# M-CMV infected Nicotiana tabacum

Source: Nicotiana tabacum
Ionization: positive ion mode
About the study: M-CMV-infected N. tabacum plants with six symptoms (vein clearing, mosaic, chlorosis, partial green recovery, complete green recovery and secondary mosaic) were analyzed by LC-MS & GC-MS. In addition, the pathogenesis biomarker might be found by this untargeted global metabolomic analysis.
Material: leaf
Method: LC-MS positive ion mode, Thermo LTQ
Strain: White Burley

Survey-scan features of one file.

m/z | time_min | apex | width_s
518.6 | 3.99 | 1.3e4 | 2
626.2 | 4.00 | 7.0e4 | 2
300.4 | 4.00 | 6.4e4 | 2
303.4 | 4.00 | 5.2e4 | 4
603.0 | 4.00 | 5.2e4 | 2
527.9 | 4.00 | 3.9e4 | 3
605.3 | 4.00 | 2.4e4 | 3
402.2 | 4.00 | 1.8e4 | 3
299.5 | 4.00 | 1.8e4 | 2
519.4 | 4.00 | 1.5e4 | 7
404.1 | 4.00 | 1.4e4 | 5
262.2 | 4.00 | 4.2e4 | 2
624.1 | 4.00 | 3.1e4 | 2
323.4 | 4.00 | 2.7e4 | 3
619.9 | 4.00 | 1.9e4 | 3
401.2 | 4.00 | 1.7e4 | 2
399.3 | 4.00 | 1.5e4 | 3
839.5 | 4.01 | 5.9e4 | 2
528.3 | 4.01 | 2.9e4 | 4
242.1 | 4.01 | 2.5e4 | 2
398.2 | 4.01 | 2.0e4 | 3
838.6 | 4.01 | 1.9e4 | 8
453.2 | 4.01 | 1.7e4 | 2
408.4 | 4.01 | 1.7e4 | 7
410.3 | 4.01 | 1.4e4 | 5
403.4 | 4.01 | 1.4e4 | 3
841.0 | 4.02 | 5.6e4 | 2
430.7 | 4.02 | 2.8e4 | 2
294.2 | 4.02 | 2.1e4 | 5
511.5 | 4.02 | 1.9e4 | 2
394.3 | 4.02 | 1.9e4 | 3
452.0 | 4.02 | 1.7e4 | 4
282.2 | 4.02 | 3.7e4 | 2
366.3 | 4.02 | 2.2e4 | 2
700.1 | 4.02 | 1.7e4 | 2
522.4 | 4.02 | 1.6e4 | 3
405.5 | 4.02 | 1.6e4 | 2
225.2 | 4.03 | 5.8e4 | 2
308.2 | 4.03 | 4.5e4 | 2
346.1 | 4.03 | 3.6e4 | 2
247.2 | 4.03 | 2.8e4 | 2
226.3 | 4.03 | 2.5e4 | 3
170.1 | 4.03 | 1.9e4 | 37
313.3 | 4.03 | 1.6e4 | 2
147.1 | 4.04 | 2.2e4 | 36
380.3 | 4.04 | 1.4e4 | 3
246.1 | 4.05 | 4.4e4 | 3
459.3 | 4.05 | 3.8e4 | 2
481.4 | 4.05 | 3.3e4 | 3
449.5 | 4.05 | 2.4e4 | 4
475.5 | 4.05 | 2.4e4 | 2
230.2 | 4.05 | 1.7e4 | 10
473.5 | 4.06 | 3.1e4 | 7
476.2 | 4.06 | 2.6e4 | 3
876.2 | 4.06 | 2.5e4 | 2
251.2 | 4.06 | 2.4e4 | 2
621.9 | 4.06 | 1.9e4 | 3
133.0 | 4.06 | 1.8e4 | 20
368.3 | 4.06 | 1.7e4 | 3
474.2 | 4.06 | 1.7e4 | 6
373.4 | 4.06 | 1.6e4 | 3
867.5 | 4.07 | 1.7e4 | 4
533.9 | 4.07 | 1.6e4 | 4
507.4 | 4.07 | 1.3e4 | 12
192.1 | 4.07 | 4.6e4 | 3
175.1 | 4.07 | 2.2e4 | 7
523.5 | 4.07 | 1.7e4 | 3
482.4 | 4.08 | 1.7e4 | 3
392.2 | 4.09 | 3.0e4 | 3
334.3 | 4.09 | 1.9e4 | 2
467.4 | 4.09 | 1.5e4 | 5
441.3 | 4.09 | 1.7e4 | 14
242.2 | 4.10 | 3.0e4 | 5
981.4 | 4.10 | 1.9e4 | 3
101.0 | 4.10 | 1.6e4 | 24
235.1 | 4.11 | 3.6e4 | 3
249.2 | 4.12 | 4.3e4 | 2
837.4 | 4.12 | 4.0e4 | 4
268.1 | 4.12 | 3.5e4 | 2
524.4 | 4.12 | 2.1e4 | 4
483.2 | 4.12 | 1.8e4 | 3
269.2 | 4.12 | 1.8e4 | 4
836.7 | 4.12 | 1.7e4 | 5
273.3 | 4.12 | 1.3e4 | 9
222.1 | 4.13 | 3.1e4 | 2
840.4 | 4.13 | 1.9e4 | 4
127.1 | 4.13 | 1.8e4 | 15
296.9 | 4.13 | 1.8e4 | 7
868.8 | 4.13 | 1.7e4 | 3
231.2 | 4.13 | 2.5e4 | 6
298.2 | 4.13 | 1.9e4 | 3
538.4 | 4.13 | 1.3e4 | 5
191.1 | 4.14 | 6.6e4 | 2
208.1 | 4.14 | 2.8e4 | 5
405.5 | 4.14 | 1.6e4 | 7
255.1 | 4.14 | 1.4e4 | 2
404.4 | 4.15 | 3.0e4 | 3
493.4 | 4.15 | 1.8e4 | 3
107.0 | 4.15 | 1.7e4 | 12
482.6 | 4.15 | 1.5e4 | 3
364.4 | 4.15 | 1.4e4 | 7
251.2 | 4.16 | 2.5e4 | 3
492.4 | 4.16 | 2.0e4 | 2
428.4 | 4.16 | 1.4e4 | 6
478.3 | 4.16 | 2.7e4 | 3
345.4 | 4.16 | 1.4e4 | 10
532.4 | 4.16 | 1.4e4 | 2
520.0 | 4.17 | 6.3e4 | 2
553.4 | 4.17 | 5.4e4 | 2
547.4 | 4.17 | 5.0e4 | 3
525.5 | 4.17 | 4.2e4 | 2
92.1 | 4.17 | 2.8e4 | 13
293.3 | 4.17 | 2.5e4 | 3
531.5 | 4.17 | 2.3e4 | 3
411.5 | 4.17 | 1.9e4 | 6
804.8 | 4.17 | 1.6e4 | 2
436.2 | 4.17 | 1.4e4 | 4
309.2 | 4.18 | 4.3e4 | 3
275.3 | 4.18 | 2.6e4 | 2
575.4 | 4.18 | 2.2e4 | 2
757.5 | 4.18 | 1.7e4 | 2
155.1 | 4.18 | 1.5e4 | 12
241.3 | 4.18 | 5.8e4 | 2
353.2 | 4.18 | 5.4e4 | 2
216.2 | 4.18 | 4.7e4 | 2
805.4 | 4.18 | 4.5e4 | 2
606.3 | 4.18 | 4.1e4 | 5
389.3 | 4.18 | 3.6e4 | 2
386.3 | 4.18 | 2.2e4 | 4
238.3 | 4.18 | 2.2e4 | 2
242.3 | 4.18 | 2.1e4 | 3
340.4 | 4.18 | 1.6e4 | 3
970.3 | 4.18 | 1.5e4 | 2
272.2 | 4.18 | 1.5e4 | 4
635.3 | 4.18 | 1.4e4 | 3
483.3 | 4.19 | 5.4e4 | 2
827.3 | 4.19 | 2.5e4 | 3
368.3 | 4.19 | 2.0e4 | 2
505.4 | 4.19 | 1.6e4 | 7
285.2 | 4.19 | 1.5e4 | 5
323.2 | 4.19 | 1.5e4 | 4
82.3 | 4.19 | 1.4e4 | 4
582.3 | 4.19 | 1.4e4 | 4
326.2 | 4.20 | 1.5e4 | 8
331.3 | 4.21 | 2.4e4 | 6
363.2 | 4.21 | 2.3e4 | 3
347.2 | 4.21 | 1.5e4 | 2
330.4 | 4.21 | 1.3e4 | 3
591.2 | 4.21 | 6.5e4 | 2
402.1 | 4.21 | 5.8e4 | 2
593.3 | 4.21 | 2.6e4 | 2
555.4 | 4.21 | 2.0e4 | 9
518.9 | 4.21 | 1.4e4 | 3
435.4 | 4.21 | 1.3e4 | 8
407.3 | 4.22 | 5.1e4 | 2
341.4 | 4.22 | 2.9e4 | 5
555.7 | 4.22 | 2.0e4 | 4
812.3 | 4.22 | 1.4e4 | 3
250.1 | 4.23 | 6.7e4 | 2
194.2 | 4.23 | 3.8e4 | 3
760.6 | 4.23 | 2.1e4 | 4
255.2 | 4.23 | 2.0e4 | 3
405.2 | 4.23 | 1.8e4 | 2
471.9 | 4.23 | 1.5e4 | 2
522.4 | 4.23 | 3.4e4 | 2
523.4 | 4.23 | 2.8e4 | 3
489.6 | 4.23 | 2.4e4 | 4
356.4 | 4.23 | 2.2e4 | 3
254.2 | 4.23 | 1.7e4 | 11
390.3 | 4.24 | 3.6e4 | 2
276.0 | 4.24 | 2.8e4 | 2
257.1 | 4.24 | 2.3e4 | 3
389.3 | 4.24 | 1.9e4 | 2
399.6 | 4.24 | 1.5e4 | 3
749.7 | 4.24 | 1.5e4 | 2
666.1 | 4.24 | 1.5e4 | 2
744.1 | 4.25 | 2.4e4 | 7
449.5 | 4.25 | 1.9e4 | 2
828.5 | 4.25 | 1.6e4 | 3
986.7 | 4.25 | 1.5e4 | 2
410.4 | 4.25 | 1.4e4 | 7
671.7 | 4.25 | 1.3e4 | 4
362.2 | 4.25 | 5.0e4 | 6
238.2 | 4.25 | 3.8e4 | 2
260.1 | 4.25 | 3.8e4 | 2
375.3 | 4.25 | 2.4e4 | 2
859.6 | 4.25 | 1.9e4 | 3
502.3 | 4.25 | 1.4e4 | 3
549.2 | 4.26 | 5.3e4 | 2
367.4 | 4.26 | 3.0e4 | 4
837.0 | 4.26 | 2.7e4 | 4
370.3 | 4.26 | 1.6e4 | 13
441.5 | 4.26 | 1.4e4 | 2
237.2 | 4.27 | 2.3e4 | 3
447.5 | 4.27 | 1.8e4 | 2
369.3 | 4.27 | 1.5e4 | 9
347.4 | 4.28 | 2.1e4 | 2
492.3 | 4.28 | 1.3e4 | 6
954.5 | 4.28 | 4.7e4 | 2
446.4 | 4.28 | 3.6e4 | 2
